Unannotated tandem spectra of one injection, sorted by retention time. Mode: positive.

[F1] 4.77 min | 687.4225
<peaks>
371.212 : 100%
357.195 : 49%
369.197 : 42%
372.214 : 25%
370.197 : 10%
339.182 : 10%
355.179 : 9%
356.188 : 7%
358.197 : 7%
373.190 : 7%
</peaks>

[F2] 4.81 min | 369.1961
<peaks>
369.196 : 100%
337.168 : 3%
339.183 : 2%
105.042 : 1%
147.058 : 1%
125.075 : 1%
353.198 : 1%
119.062 : 1%
212.138 : 1%
338.173 : 1%
</peaks>

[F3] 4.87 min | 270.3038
<peaks>
270.303 : 100%
186.204 : 36%
187.207 : 4%
102.103 : 3%
184.186 : 2%
226.238 : 1%
171.098 : 1%
145.081 : 1%
131.060 : 1%
157.082 : 1%
</peaks>

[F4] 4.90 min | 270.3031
<peaks>
270.303 : 100%
186.203 : 24%
187.205 : 3%
184.188 : 2%
102.103 : 2%
133.078 : 1%
173.111 : 1%
119.062 : 1%
145.078 : 1%
114.104 : 1%
</peaks>

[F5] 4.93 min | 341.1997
<peaks>
341.198 : 100%
339.184 : 99%
321.177 : 13%
175.093 : 12%
105.043 : 8%
135.099 : 8%
322.177 : 8%
161.074 : 8%
133.078 : 5%
135.020 : 5%
</peaks>

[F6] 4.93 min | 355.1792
<peaks>
355.181 : 100%
339.184 : 81%
340.188 : 10%
157.075 : 7%
213.075 : 6%
143.062 : 6%
305.097 : 6%
353.163 : 5%
149.072 : 5%
131.061 : 5%
</peaks>

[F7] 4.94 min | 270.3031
<peaks>
270.303 : 100%
186.203 : 35%
102.101 : 6%
187.206 : 5%
184.189 : 2%
145.077 : 2%
157.080 : 1%
133.080 : 1%
163.055 : 1%
183.096 : 1%
</peaks>

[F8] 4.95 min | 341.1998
<peaks>
339.185 : 100%
341.198 : 46%
321.174 : 17%
169.081 : 4%
237.061 : 4%
199.129 : 4%
121.076 : 4%
283.191 : 4%
143.061 : 3%
95.058 : 3%
</peaks>

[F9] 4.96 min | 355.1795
<peaks>
355.178 : 100%
339.182 : 8%
173.112 : 5%
143.068 : 5%
145.081 : 4%
169.080 : 4%
175.090 : 4%
353.165 : 4%
133.076 : 3%
223.128 : 3%
</peaks>

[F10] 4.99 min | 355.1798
<peaks>
355.181 : 100%
187.129 : 5%
353.169 : 5%
187.090 : 4%
91.029 : 4%
137.034 : 4%
95.023 : 3%
121.075 : 3%
172.106 : 3%
339.183 : 3%
</peaks>

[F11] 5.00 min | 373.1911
<peaks>
373.190 : 100%
371.211 : 52%
145.080 : 4%
171.098 : 3%
135.093 : 3%
315.187 : 3%
100.950 : 3%
121.037 : 3%
163.055 : 3%
255.224 : 3%
</peaks>

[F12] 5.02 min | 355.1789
<peaks>
355.178 : 100%
353.169 : 10%
133.078 : 9%
353.211 : 9%
90.949 : 8%
145.078 : 7%
175.092 : 7%
105.043 : 7%
183.096 : 7%
157.079 : 6%
</peaks>

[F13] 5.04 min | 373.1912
<peaks>
373.190 : 100%
371.212 : 94%
371.173 : 42%
339.184 : 22%
297.981 : 13%
355.948 : 10%
121.075 : 10%
95.059 : 9%
290.967 : 8%
144.968 : 8%
</peaks>

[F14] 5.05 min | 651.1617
<peaks>
651.160 : 100%
339.184 : 23%
163.055 : 15%
337.172 : 9%
315.187 : 8%
297.173 : 7%
177.071 : 4%
189.073 : 3%
649.368 : 3%
649.406 : 3%
</peaks>

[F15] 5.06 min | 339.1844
<peaks>
339.183 : 100%
337.167 : 8%
107.060 : 7%
321.178 : 6%
161.111 : 6%
81.040 : 6%
197.117 : 5%
175.092 : 5%
105.046 : 4%
123.059 : 4%
</peaks>

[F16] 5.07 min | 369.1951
<peaks>
369.196 : 100%
175.053 : 6%
313.935 : 6%
145.080 : 6%
215.125 : 5%
175.095 : 5%
173.037 : 5%
119.061 : 5%
173.074 : 5%
325.134 : 4%
</peaks>

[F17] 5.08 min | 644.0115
<peaks>
325.205 : 100%
339.184 : 37%
326.207 : 26%
341.200 : 13%
327.215 : 12%
340.188 : 11%
644.015 : 9%
163.055 : 8%
343.215 : 6%
520.508 : 6%
</peaks>

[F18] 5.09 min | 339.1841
<peaks>
339.183 : 100%
337.168 : 33%
169.082 : 13%
105.048 : 10%
143.063 : 9%
321.173 : 9%
130.051 : 8%
185.116 : 7%
193.023 : 6%
137.069 : 6%
</peaks>

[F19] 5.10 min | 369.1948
<peaks>
369.196 : 100%
119.059 : 4%
325.170 : 4%
173.035 : 3%
243.051 : 3%
337.166 : 3%
161.077 : 3%
355.939 : 3%
263.081 : 3%
145.079 : 3%
</peaks>

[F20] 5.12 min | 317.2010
<peaks>
163.055 : 100%
133.078 : 97%
175.093 : 90%
135.058 : 90%
189.110 : 89%
161.076 : 83%
157.081 : 81%
317.201 : 81%
159.097 : 78%
143.063 : 77%
</peaks>

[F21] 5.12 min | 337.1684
<peaks>
337.168 : 100%
137.073 : 17%
159.098 : 15%
95.057 : 14%
145.078 : 13%
133.078 : 11%
107.058 : 11%
119.063 : 11%
135.058 : 10%
161.076 : 10%
</peaks>

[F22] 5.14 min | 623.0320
<peaks>
623.032 : 100%
540.004 : 77%
477.986 : 29%
558.015 : 27%
393.964 : 20%
475.989 : 19%
455.984 : 17%
415.966 : 12%
413.971 : 12%
331.945 : 10%
</peaks>

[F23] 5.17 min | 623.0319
<peaks>
623.032 : 100%
540.004 : 84%
477.986 : 33%
558.015 : 29%
475.990 : 20%
393.965 : 20%
455.983 : 16%
415.966 : 14%
413.971 : 13%
331.945 : 10%
</peaks>

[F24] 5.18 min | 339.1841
<peaks>
339.185 : 100%
337.167 : 22%
321.175 : 10%
109.043 : 9%
174.118 : 8%
145.078 : 7%
145.945 : 7%
107.021 : 7%
105.044 : 6%
198.895 : 6%
</peaks>

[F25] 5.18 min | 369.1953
<peaks>
369.197 : 100%
325.133 : 9%
339.189 : 9%
109.038 : 8%
93.042 : 7%
105.043 : 7%
188.898 : 7%
205.031 : 7%
163.092 : 6%
224.929 : 6%
</peaks>

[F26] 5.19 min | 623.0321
<peaks>
623.032 : 100%
540.004 : 82%
477.986 : 33%
558.016 : 29%
475.991 : 19%
393.964 : 19%
455.985 : 17%
413.971 : 13%
415.967 : 12%
331.945 : 11%
</peaks>

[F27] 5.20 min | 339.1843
<peaks>
339.186 : 100%
337.170 : 16%
321.171 : 10%
147.098 : 10%
135.056 : 7%
131.063 : 6%
105.048 : 6%
109.076 : 6%
189.111 : 6%
158.911 : 6%
</peaks>

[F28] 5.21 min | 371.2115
<peaks>
371.211 : 100%
369.196 : 96%
229.910 : 7%
163.056 : 7%
339.185 : 7%
109.076 : 6%
188.897 : 6%
192.086 : 5%
199.132 : 5%
299.977 : 5%
</peaks>

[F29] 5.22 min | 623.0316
<peaks>
623.032 : 100%
540.005 : 86%
477.986 : 31%
558.017 : 27%
475.990 : 21%
393.965 : 17%
455.983 : 16%
413.971 : 12%
541.006 : 11%
415.966 : 11%
</peaks>

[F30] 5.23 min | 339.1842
<peaks>
339.184 : 100%
337.167 : 2%
232.948 : 2%
133.078 : 1%
321.171 : 1%
121.039 : 1%
91.030 : 1%
117.044 : 1%
135.096 : 1%
177.105 : 1%
</peaks>

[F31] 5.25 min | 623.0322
<peaks>
623.032 : 100%
540.004 : 79%
477.987 : 29%
558.016 : 25%
475.991 : 17%
393.965 : 15%
455.984 : 15%
413.972 : 10%
415.965 : 9%
331.945 : 8%
</peaks>

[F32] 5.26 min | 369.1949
<peaks>
369.196 : 100%
340.790 : 10%
119.060 : 8%
147.095 : 7%
121.075 : 7%
149.072 : 7%
337.170 : 6%
255.082 : 6%
356.186 : 6%
173.034 : 6%
</peaks>

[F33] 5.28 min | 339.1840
<peaks>
339.184 : 100%
145.077 : 3%
149.072 : 3%
97.038 : 3%
119.062 : 3%
179.131 : 3%
91.028 : 3%
337.162 : 2%
201.110 : 2%
198.122 : 2%
</peaks>

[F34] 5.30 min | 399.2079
<peaks>
317.201 : 100%
189.109 : 58%
175.093 : 52%
399.208 : 42%
339.185 : 35%
161.076 : 27%
133.078 : 20%
299.189 : 20%
127.052 : 17%
149.074 : 17%
</peaks>

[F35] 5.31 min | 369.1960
<peaks>
369.195 : 100%
183.097 : 16%
313.932 : 10%
135.059 : 8%
206.914 : 8%
123.056 : 8%
247.918 : 7%
195.057 : 7%
367.177 : 6%
100.944 : 6%
</peaks>

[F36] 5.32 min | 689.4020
<peaks>
689.403 : 100%
687.389 : 43%
373.190 : 27%
355.180 : 26%
339.183 : 24%
357.196 : 13%
356.189 : 12%
371.177 : 11%
341.198 : 10%
374.192 : 10%
</peaks>

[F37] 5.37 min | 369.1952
<peaks>
369.195 : 100%
299.148 : 9%
135.095 : 7%
157.078 : 7%
323.127 : 7%
95.060 : 7%
345.185 : 6%
109.073 : 6%
199.094 : 6%
198.068 : 5%
</peaks>

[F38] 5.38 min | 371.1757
<peaks>
369.194 : 100%
371.177 : 53%
157.083 : 24%
299.149 : 21%
245.100 : 19%
107.060 : 18%
237.108 : 17%
147.098 : 17%
188.902 : 16%
159.093 : 13%
</peaks>

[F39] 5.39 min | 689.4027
<peaks>
689.404 : 100%
687.390 : 60%
339.186 : 35%
371.211 : 34%
374.197 : 27%
369.196 : 27%
355.180 : 24%
373.192 : 24%
357.193 : 23%
371.178 : 21%
</peaks>

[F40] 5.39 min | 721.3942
<peaks>
721.395 : 100%
719.388 : 66%
371.175 : 52%
407.197 : 49%
373.192 : 46%
389.184 : 39%
387.173 : 25%
356.187 : 22%
369.196 : 21%
405.182 : 21%
</peaks>

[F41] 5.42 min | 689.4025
<peaks>
689.402 : 100%
687.390 : 51%
371.212 : 36%
339.186 : 27%
371.172 : 24%
373.228 : 24%
357.194 : 17%
338.172 : 17%
373.195 : 17%
356.187 : 16%
</peaks>

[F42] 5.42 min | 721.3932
<peaks>
721.395 : 100%
719.381 : 55%
373.190 : 46%
371.174 : 42%
389.190 : 39%
355.182 : 33%
407.199 : 31%
387.172 : 23%
357.162 : 16%
372.178 : 14%
</peaks>

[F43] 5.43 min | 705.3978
<peaks>
705.397 : 100%
703.383 : 69%
357.193 : 34%
373.192 : 33%
371.209 : 33%
355.179 : 32%
356.188 : 30%
371.176 : 29%
389.187 : 18%
644.012 : 16%
</peaks>

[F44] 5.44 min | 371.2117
<peaks>
371.212 : 100%
369.195 : 25%
313.935 : 4%
188.896 : 4%
355.943 : 4%
161.077 : 4%
120.954 : 4%
353.952 : 4%
341.166 : 3%
143.064 : 3%
</peaks>

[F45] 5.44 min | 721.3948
<peaks>
721.395 : 100%
719.376 : 51%
407.197 : 46%
389.189 : 45%
371.177 : 36%
355.179 : 26%
371.209 : 26%
373.189 : 26%
387.172 : 17%
405.180 : 17%
</peaks>

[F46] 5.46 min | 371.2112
<peaks>
371.211 : 100%
369.197 : 10%
369.142 : 1%
188.902 : 1%
98.959 : 1%
329.167 : 1%
297.984 : 1%
105.044 : 1%
199.129 : 1%
287.114 : 1%
</peaks>

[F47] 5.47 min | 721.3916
<peaks>
721.393 : 100%
719.378 : 54%
389.185 : 49%
407.196 : 46%
371.175 : 43%
355.180 : 31%
371.210 : 25%
373.188 : 21%
372.179 : 19%
372.216 : 18%
</peaks>

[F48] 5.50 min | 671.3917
<peaks>
356.187 : 100%
357.194 : 34%
338.177 : 25%
355.181 : 22%
339.184 : 18%
671.391 : 9%
193.103 : 8%
358.200 : 7%
357.232 : 7%
186.047 : 5%
</peaks>

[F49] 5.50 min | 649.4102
<peaks>
163.056 : 100%
315.186 : 60%
297.174 : 46%
177.072 : 26%
316.191 : 19%
175.093 : 19%
299.191 : 18%
151.091 : 17%
217.104 : 16%
133.078 : 16%
</peaks>

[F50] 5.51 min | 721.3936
<peaks>
721.395 : 100%
719.392 : 73%
371.174 : 54%
355.179 : 41%
389.184 : 36%
373.189 : 32%
387.173 : 29%
407.198 : 27%
405.182 : 22%
403.168 : 21%
</peaks>

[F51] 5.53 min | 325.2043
<peaks>
180.079 : 100%
189.085 : 88%
325.204 : 65%
105.044 : 31%
182.077 : 27%
171.075 : 26%
93.043 : 26%
225.065 : 25%
190.088 : 21%
154.042 : 21%
</peaks>

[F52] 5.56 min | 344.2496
<peaks>
285.210 : 100%
145.079 : 77%
159.096 : 73%
107.060 : 71%
133.078 : 70%
344.250 : 60%
95.022 : 57%
119.061 : 56%
121.077 : 55%
147.095 : 54%
</peaks>

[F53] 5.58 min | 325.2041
<peaks>
325.203 : 100%
189.086 : 18%
171.074 : 7%
180.081 : 7%
105.046 : 6%
145.080 : 5%
190.087 : 5%
163.050 : 4%
81.042 : 4%
155.016 : 4%
</peaks>

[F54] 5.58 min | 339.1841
<peaks>
339.184 : 100%
189.085 : 10%
131.062 : 6%
160.064 : 6%
107.059 : 5%
145.080 : 5%
135.058 : 5%
337.160 : 5%
95.022 : 5%
149.073 : 4%
</peaks>

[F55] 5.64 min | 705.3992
<peaks>
705.399 : 100%
703.384 : 73%
355.182 : 39%
356.184 : 26%
387.173 : 24%
371.172 : 24%
389.191 : 20%
373.192 : 19%
357.194 : 18%
339.180 : 13%
</peaks>

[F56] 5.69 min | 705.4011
<peaks>
705.399 : 100%
703.380 : 60%
371.210 : 31%
357.195 : 27%
389.188 : 27%
355.181 : 25%
387.173 : 21%
371.178 : 20%
644.010 : 17%
356.184 : 17%
</peaks>

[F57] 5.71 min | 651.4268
<peaks>
163.055 : 100%
315.184 : 61%
297.173 : 51%
177.072 : 45%
299.189 : 43%
165.071 : 31%
279.162 : 29%
269.179 : 22%
317.203 : 21%
133.077 : 19%
</peaks>

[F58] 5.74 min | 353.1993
<peaks>
353.201 : 100%
351.170 : 12%
105.042 : 12%
315.159 : 12%
154.920 : 12%
136.908 : 11%
177.072 : 11%
252.905 : 11%
172.931 : 10%
308.942 : 9%
</peaks>

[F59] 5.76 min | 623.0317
<peaks>
623.032 : 100%
540.004 : 91%
477.986 : 35%
558.015 : 28%
393.964 : 20%
475.989 : 19%
455.984 : 16%
415.967 : 13%
413.972 : 12%
331.944 : 11%
</peaks>

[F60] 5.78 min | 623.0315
<peaks>
623.032 : 100%
540.004 : 80%
477.986 : 31%
558.015 : 26%
393.964 : 18%
475.989 : 17%
455.983 : 14%
413.971 : 10%
331.945 : 10%
541.007 : 9%
</peaks>

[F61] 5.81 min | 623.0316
<peaks>
623.032 : 100%
540.004 : 77%
325.205 : 34%
477.986 : 28%
558.016 : 25%
475.989 : 17%
393.962 : 16%
455.983 : 13%
413.970 : 10%
415.965 : 10%
</peaks>

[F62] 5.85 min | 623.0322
<peaks>
623.032 : 100%
540.004 : 79%
325.205 : 72%
477.986 : 32%
558.015 : 26%
475.991 : 16%
393.964 : 15%
455.983 : 14%
415.967 : 10%
413.972 : 9%
</peaks>

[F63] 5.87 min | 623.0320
<peaks>
623.031 : 100%
540.004 : 73%
477.985 : 28%
558.015 : 24%
393.964 : 16%
475.990 : 16%
455.983 : 15%
415.967 : 10%
413.970 : 9%
331.945 : 8%
</peaks>

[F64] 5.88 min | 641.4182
<peaks>
325.204 : 100%
326.206 : 13%
339.183 : 12%
327.219 : 10%
520.506 : 5%
341.196 : 4%
639.385 : 4%
501.487 : 3%
299.193 : 3%
502.487 : 3%
</peaks>

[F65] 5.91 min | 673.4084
<peaks>
673.409 : 100%
356.186 : 59%
671.393 : 50%
357.194 : 47%
339.185 : 40%
338.176 : 29%
358.202 : 21%
355.182 : 19%
340.193 : 16%
359.206 : 9%
</peaks>

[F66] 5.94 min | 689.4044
<peaks>
689.404 : 100%
687.385 : 42%
371.174 : 14%
355.179 : 14%
373.192 : 13%
357.194 : 12%
371.212 : 10%
339.184 : 9%
340.194 : 7%
356.186 : 6%
</peaks>

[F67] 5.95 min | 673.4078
<peaks>
357.195 : 100%
358.203 : 65%
232.092 : 56%
300.159 : 51%
673.407 : 45%
339.184 : 24%
356.187 : 19%
671.395 : 19%
359.206 : 14%
264.084 : 13%
</peaks>

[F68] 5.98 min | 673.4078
<peaks>
673.408 : 100%
357.195 : 52%
671.393 : 46%
355.179 : 35%
356.189 : 25%
339.184 : 20%
358.198 : 17%
232.091 : 16%
338.176 : 12%
300.160 : 12%
</peaks>

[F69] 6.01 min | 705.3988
<peaks>
705.400 : 100%
703.387 : 81%
389.188 : 46%
355.182 : 41%
371.177 : 34%
373.190 : 29%
644.012 : 23%
357.161 : 19%
387.172 : 17%
356.183 : 15%
</peaks>

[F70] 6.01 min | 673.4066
<peaks>
673.409 : 100%
671.394 : 65%
355.181 : 46%
357.197 : 41%
339.183 : 30%
356.185 : 22%
338.177 : 21%
358.201 : 17%
354.203 : 13%
353.203 : 10%
</peaks>

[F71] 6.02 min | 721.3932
<peaks>
721.402 : 100%
719.386 : 67%
373.190 : 43%
355.179 : 43%
371.173 : 37%
389.186 : 36%
405.181 : 30%
387.169 : 30%
403.168 : 25%
357.193 : 24%
</peaks>

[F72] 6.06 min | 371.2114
<peaks>
371.211 : 100%
356.185 : 29%
299.150 : 17%
233.137 : 16%
369.197 : 14%
357.194 : 12%
343.219 : 9%
133.079 : 5%
165.070 : 5%
145.082 : 5%
</peaks>

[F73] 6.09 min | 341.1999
<peaks>
341.200 : 100%
339.185 : 14%
163.092 : 5%
107.059 : 5%
149.079 : 3%
157.083 : 3%
252.933 : 3%
190.093 : 3%
147.093 : 3%
295.964 : 3%
</peaks>

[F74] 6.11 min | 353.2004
<peaks>
353.199 : 100%
105.044 : 10%
230.126 : 9%
203.088 : 8%
121.041 : 7%
181.065 : 6%
121.077 : 6%
157.080 : 6%
202.951 : 6%
297.170 : 6%
</peaks>

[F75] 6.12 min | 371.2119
<peaks>
371.212 : 100%
356.188 : 80%
299.152 : 53%
233.135 : 28%
369.200 : 21%
357.186 : 20%
351.189 : 17%
283.117 : 13%
243.084 : 11%
339.182 : 10%
</peaks>

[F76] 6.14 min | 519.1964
<peaks>
519.196 : 100%
371.175 : 17%
372.180 : 3%
289.093 : 1%
271.082 : 1%
</peaks>

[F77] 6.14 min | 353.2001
<peaks>
353.200 : 100%
145.078 : 12%
133.077 : 11%
107.056 : 8%
321.177 : 8%
109.038 : 7%
182.897 : 6%
305.062 : 6%
125.072 : 6%
309.158 : 6%
</peaks>

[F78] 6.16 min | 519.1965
<peaks>
519.196 : 100%
371.176 : 20%
372.179 : 4%
289.092 : 1%
271.083 : 1%
373.182 : 1%
</peaks>

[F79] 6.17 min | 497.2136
<peaks>
149.002 : 100%
83.057 : 21%
101.070 : 13%
150.006 : 9%
167.014 : 4%
</peaks>

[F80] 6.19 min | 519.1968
<peaks>
519.197 : 100%
371.176 : 19%
372.180 : 5%
271.079 : 1%
289.092 : 1%
</peaks>

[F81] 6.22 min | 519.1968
<peaks>
519.196 : 100%
371.176 : 18%
372.179 : 3%
271.083 : 1%
517.368 : 1%
373.180 : 1%
188.999 : 1%
289.095 : 1%
290.101 : 1%
353.162 : 1%
</peaks>

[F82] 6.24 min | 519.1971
<peaks>
519.196 : 100%
371.174 : 11%
372.178 : 4%
517.355 : 2%
271.087 : 2%
373.182 : 1%
391.173 : 1%
127.056 : 1%
344.172 : 1%
362.078 : 1%
</peaks>

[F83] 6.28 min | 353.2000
<peaks>
353.199 : 100%
321.173 : 6%
149.074 : 4%
131.061 : 4%
107.059 : 4%
171.095 : 3%
123.020 : 3%
204.912 : 3%
165.106 : 3%
283.150 : 3%
</peaks>

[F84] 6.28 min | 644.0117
<peaks>
502.495 : 100%
520.508 : 65%
264.257 : 60%
325.203 : 31%
280.254 : 30%
327.220 : 27%
503.496 : 25%
521.513 : 24%
297.180 : 23%
353.199 : 21%
</peaks>

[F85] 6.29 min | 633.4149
<peaks>
163.055 : 100%
297.175 : 56%
177.072 : 39%
633.413 : 30%
315.187 : 23%
269.178 : 22%
107.059 : 20%
253.183 : 16%
251.166 : 15%
279.162 : 15%
</peaks>

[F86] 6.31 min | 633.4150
<peaks>
163.055 : 100%
297.174 : 29%
269.178 : 16%
315.190 : 15%
279.162 : 15%
107.060 : 13%
177.070 : 13%
171.100 : 12%
217.108 : 12%
211.130 : 12%
</peaks>

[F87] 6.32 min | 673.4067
<peaks>
673.406 : 100%
671.395 : 69%
353.201 : 51%
354.206 : 32%
339.182 : 29%
357.196 : 28%
355.181 : 23%
356.186 : 20%
338.173 : 13%
670.380 : 12%
</peaks>

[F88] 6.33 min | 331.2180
<peaks>
175.093 : 100%
131.063 : 92%
161.077 : 82%
133.078 : 77%
143.063 : 72%
157.081 : 68%
119.061 : 65%
145.080 : 60%
107.060 : 52%
105.044 : 52%
</peaks>

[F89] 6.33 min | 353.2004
<peaks>
353.200 : 100%
321.174 : 11%
133.077 : 10%
310.339 : 9%
223.076 : 7%
173.074 : 6%
270.916 : 6%
213.096 : 6%
148.068 : 6%
145.079 : 6%
</peaks>

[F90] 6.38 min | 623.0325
<peaks>
623.032 : 100%
540.004 : 78%
558.016 : 27%
477.985 : 26%
455.984 : 16%
393.964 : 16%
475.991 : 14%
413.970 : 10%
331.945 : 10%
415.968 : 9%
</peaks>

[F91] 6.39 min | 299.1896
<peaks>
175.092 : 100%
143.063 : 61%
161.076 : 59%
119.062 : 56%
105.044 : 47%
133.078 : 47%
107.060 : 41%
131.064 : 36%
185.113 : 34%
157.081 : 32%
</peaks>

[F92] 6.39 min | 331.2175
<peaks>
175.092 : 100%
145.079 : 51%
157.080 : 46%
161.076 : 44%
119.061 : 44%
105.044 : 41%
171.097 : 41%
133.078 : 39%
159.096 : 39%
173.077 : 38%
</peaks>

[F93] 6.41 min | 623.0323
<peaks>
623.032 : 100%
540.004 : 83%
477.986 : 34%
558.016 : 29%
393.964 : 16%
475.990 : 16%
455.982 : 13%
413.970 : 12%
541.008 : 10%
415.967 : 10%
</peaks>

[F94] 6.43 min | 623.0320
<peaks>
623.032 : 100%
540.005 : 82%
477.986 : 30%
558.016 : 28%
475.990 : 19%
393.964 : 18%
455.983 : 16%
415.968 : 12%
541.006 : 11%
413.972 : 10%
</peaks>

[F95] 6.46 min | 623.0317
<peaks>
623.032 : 100%
540.004 : 82%
477.986 : 32%
558.015 : 27%
393.964 : 18%
475.990 : 17%
455.984 : 16%
415.966 : 12%
413.971 : 12%
541.007 : 10%
</peaks>

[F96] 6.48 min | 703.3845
<peaks>
703.386 : 100%
355.179 : 57%
389.185 : 54%
371.176 : 49%
373.190 : 46%
357.159 : 37%
701.388 : 36%
387.170 : 32%
356.186 : 23%
644.015 : 22%
</peaks>

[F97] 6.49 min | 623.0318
<peaks>
623.032 : 100%
540.003 : 83%
477.985 : 36%
558.015 : 28%
475.990 : 21%
393.964 : 20%
455.983 : 17%
413.970 : 14%
331.944 : 11%
541.008 : 11%
</peaks>

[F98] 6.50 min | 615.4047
<peaks>
163.055 : 100%
297.174 : 41%
269.180 : 25%
177.070 : 19%
315.185 : 15%
279.165 : 15%
257.141 : 15%
171.096 : 14%
217.105 : 13%
164.059 : 13%
</peaks>

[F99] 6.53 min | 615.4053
<peaks>
163.055 : 100%
297.174 : 34%
133.078 : 27%
175.056 : 19%
211.131 : 18%
213.147 : 17%
173.076 : 17%
177.072 : 17%
299.190 : 17%
197.115 : 16%
</peaks>

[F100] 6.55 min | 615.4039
<peaks>
163.054 : 100%
297.177 : 25%
315.184 : 24%
177.071 : 23%
171.099 : 18%
279.164 : 15%
257.141 : 15%
133.077 : 15%
173.114 : 13%
164.058 : 13%
</peaks>

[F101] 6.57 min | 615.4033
<peaks>
163.056 : 100%
297.173 : 29%
177.073 : 25%
315.188 : 19%
269.176 : 14%
257.139 : 12%
279.163 : 11%
239.130 : 10%
199.129 : 10%
175.058 : 9%
</peaks>

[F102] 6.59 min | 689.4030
<peaks>
689.401 : 100%
188.026 : 78%
687.390 : 68%
373.189 : 48%
355.178 : 38%
357.195 : 33%
371.175 : 31%
339.182 : 27%
313.130 : 24%
372.179 : 20%
</peaks>

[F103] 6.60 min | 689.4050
<peaks>
689.407 : 100%
188.026 : 88%
687.393 : 62%
373.189 : 39%
371.175 : 35%
355.180 : 35%
357.192 : 27%
339.185 : 25%
329.163 : 24%
313.132 : 22%
</peaks>

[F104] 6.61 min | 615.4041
<peaks>
163.055 : 100%
177.073 : 31%
297.174 : 31%
147.094 : 21%
279.163 : 21%
269.176 : 20%
217.106 : 19%
225.146 : 19%
281.179 : 16%
133.077 : 15%
</peaks>

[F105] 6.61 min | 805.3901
<peaks>
805.391 : 100%
184.055 : 7%
140.045 : 3%
132.087 : 2%
353.163 : 2%
677.387 : 2%
158.945 : 2%
389.175 : 2%
226.942 : 2%
104.081 : 2%
</peaks>

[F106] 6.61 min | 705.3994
<peaks>
389.187 : 100%
705.397 : 68%
703.401 : 64%
355.180 : 37%
371.176 : 29%
390.187 : 27%
373.189 : 23%
249.133 : 21%
387.169 : 18%
357.155 : 16%
</peaks>

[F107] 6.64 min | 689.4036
<peaks>
689.405 : 100%
687.389 : 76%
188.025 : 61%
355.177 : 57%
373.192 : 45%
357.193 : 27%
371.176 : 27%
341.201 : 23%
339.183 : 21%
329.161 : 19%
</peaks>

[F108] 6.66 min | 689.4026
<peaks>
188.026 : 100%
689.403 : 93%
687.388 : 68%
355.180 : 61%
373.190 : 48%
371.175 : 38%
356.187 : 33%
341.202 : 33%
313.130 : 32%
339.185 : 28%
</peaks>

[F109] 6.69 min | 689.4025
<peaks>
689.403 : 100%
687.390 : 98%
373.192 : 56%
355.180 : 56%
371.173 : 44%
357.193 : 42%
356.187 : 41%
341.203 : 29%
339.182 : 29%
371.210 : 27%
</peaks>

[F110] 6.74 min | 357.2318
<peaks>
357.233 : 100%
355.179 : 17%
355.228 : 7%
339.223 : 4%
105.043 : 4%
220.919 : 4%
187.093 : 3%
321.147 : 3%
177.074 : 3%
119.062 : 3%
</peaks>

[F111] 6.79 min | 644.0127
<peaks>
502.495 : 100%
520.508 : 74%
264.256 : 38%
503.501 : 32%
327.222 : 28%
521.512 : 25%
522.523 : 22%
644.012 : 22%
325.205 : 19%
262.240 : 19%
</peaks>

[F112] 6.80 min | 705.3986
<peaks>
703.398 : 100%
355.177 : 96%
371.176 : 79%
705.402 : 70%
389.186 : 62%
373.190 : 59%
357.193 : 32%
372.176 : 30%
311.152 : 29%
339.147 : 26%
</peaks>

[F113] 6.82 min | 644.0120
<peaks>
520.505 : 100%
502.495 : 91%
264.257 : 80%
280.252 : 33%
521.508 : 31%
327.220 : 30%
341.201 : 30%
500.479 : 28%
503.505 : 27%
522.523 : 24%
</peaks>

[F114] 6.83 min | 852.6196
<peaks>
667.605 : 100%
668.608 : 52%
669.608 : 32%
184.054 : 29%
85.073 : 10%
428.313 : 9%
99.091 : 8%
665.586 : 7%
141.140 : 5%
425.296 : 5%
</peaks>

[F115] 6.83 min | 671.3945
<peaks>
671.392 : 100%
355.181 : 33%
339.184 : 27%
669.375 : 22%
357.194 : 16%
353.197 : 12%
356.181 : 12%
323.188 : 10%
373.189 : 8%
338.183 : 8%
</peaks>

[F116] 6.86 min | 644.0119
<peaks>
502.495 : 100%
520.506 : 79%
264.257 : 76%
503.499 : 61%
280.251 : 42%
521.506 : 33%
341.200 : 27%
522.525 : 25%
327.219 : 24%
265.261 : 20%
</peaks>

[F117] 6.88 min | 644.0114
<peaks>
520.506 : 100%
264.257 : 70%
502.495 : 67%
503.496 : 38%
280.251 : 31%
521.510 : 28%
500.478 : 26%
327.222 : 21%
518.488 : 20%
265.255 : 18%
</peaks>

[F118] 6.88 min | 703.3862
<peaks>
355.180 : 100%
703.389 : 81%
389.186 : 65%
373.191 : 47%
371.174 : 44%
357.163 : 40%
701.399 : 38%
325.131 : 28%
644.018 : 23%
249.132 : 22%
</peaks>

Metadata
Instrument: maXis
Preparation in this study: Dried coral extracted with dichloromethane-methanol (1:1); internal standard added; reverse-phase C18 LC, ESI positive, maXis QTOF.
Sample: extract: dichloromethane-methanol (1:1); method: C18 reverse phase, ESI positive, maXis; run type: standard
Dataset: Sarcophyton coral samples from Palau
